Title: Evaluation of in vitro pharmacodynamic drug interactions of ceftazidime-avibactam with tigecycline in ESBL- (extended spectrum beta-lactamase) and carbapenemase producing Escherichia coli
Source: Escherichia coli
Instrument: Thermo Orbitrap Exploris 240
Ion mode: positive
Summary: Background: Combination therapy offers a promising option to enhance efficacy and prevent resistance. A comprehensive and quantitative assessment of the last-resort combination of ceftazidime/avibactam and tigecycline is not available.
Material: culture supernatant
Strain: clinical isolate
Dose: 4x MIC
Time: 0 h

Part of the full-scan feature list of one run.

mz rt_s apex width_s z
344.145 403 4.6e6 6 1
459.208 403 2.0e6 5 1
305.113 403 1.6e6 5 -
366.127 403 1.0e6 6 -
447.244 403 5.3e5 6 -
198.123 404 4.4e6 10 -
484.287 404 2.9e6 7 1
181.097 404 1.4e6 10 1
483.169 404 8.5e5 6 -
317.190 405 9.2e5 29 -
344.181 405 6.5e5 6 -
375.223 407 9.3e5 5 -
431.249 407 8.0e5 10 -
519.253 408 4.0e6 6 1
260.160 408 3.8e6 5 1
275.207 408 2.7e6 44 -
171.113 408 1.7e6 6 -
535.227 408 1.5e6 7 -
282.142 408 1.4e6 5 -
298.116 408 8.5e5 5 -
255.131 408 7.4e5 5 -
228.145 409 4.3e6 7 -
461.260 409 4.1e6 6 1
116.054 409 2.9e6 5 -
330.202 409 2.7e6 6 1
116.066 409 2.5e6 6 -
200.114 409 2.3e6 6 -
376.190 409 1.5e6 8 -
116.103 409 9.8e5 8 -
171.149 409 7.9e5 6 -
350.171 409 7.2e5 10 -
483.242 409 6.0e5 6 -
274.176 410 4.9e6 6 1
116.076 410 1.6e6 10 -
296.158 410 1.5e6 5 -
199.144 410 1.2e6 5 -
651.369 410 8.0e5 8 -
339.166 410 7.7e5 6 -
144.102 410 7.5e5 6 -
312.132 410 5.7e5 4 -
131.081 410 5.6e5 11 -
211.105 410 5.2e5 10 -
223.107 411 9.3e5 6 -
286.212 412 4.7e6 7 1
365.179 412 3.0e6 7 1
381.153 412 1.3e6 6 -
645.417 412 1.0e6 5 -
412.190 412 1.0e6 6 -
417.234 412 1.0e6 5 -
633.381 412 8.0e5 5 -
570.324 412 7.5e5 6 -
555.312 412 6.0e5 16 -
439.164 412 5.6e5 7 -
413.203 412 5.3e5 5 -
640.354 413 6.1e6 5 1
213.159 413 5.7e6 5 1
741.399 413 5.6e6 5 1
702.402 413 4.7e6 5 1
572.328 413 2.3e6 7 1
185.165 413 2.0e6 6 -
182.081 413 1.2e6 6 -
148.060 413 1.2e6 5 -
361.209 413 1.2e6 5 -
68.049 413 8.5e5 10 -
724.384 413 8.4e5 5 -
592.354 413 7.2e5 8 -
241.118 413 6.9e5 5 -
348.158 413 5.6e5 9 -
276.211 413 5.1e5 27 -
677.349 414 1.3e6 7 -
74.078 414 1.1e6 15 -
72.080 414 1.1e6 7 -
783.412 414 1.1e6 5 -
746.428 414 9.6e5 6 -
247.128 414 7.3e5 5 -
757.372 414 6.2e5 4 -
517.297 414 5.7e5 6 -
598.318 414 5.6e5 4 -
568.308 414 5.0e5 14 -
717.402 415 5.6e6 5 1
116.088 415 3.5e6 5 -
143.118 415 3.2e6 11 -
458.192 415 3.0e6 6 1
475.275 415 1.5e6 6 -
312.166 415 1.3e6 7 -
70.067 415 1.3e6 4 -
228.417 415 1.2e6 15 -
159.096 415 9.9e5 8 -
493.265 415 5.6e5 9 -
521.271 415 4.9e5 7 -
739.383 415 1.3e6 5 1
70.066 415 1.2e6 8 -
400.255 415 7.5e5 6 -
70.073 415 6.6e5 19 -
715.386 416 5.6e6 4 1
116.088 416 4.3e6 12 -
700.386 416 1.4e6 5 1
515.281 416 8.9e5 7 -
71.062 416 8.5e5 13 -
211.144 416 6.7e5 7 -
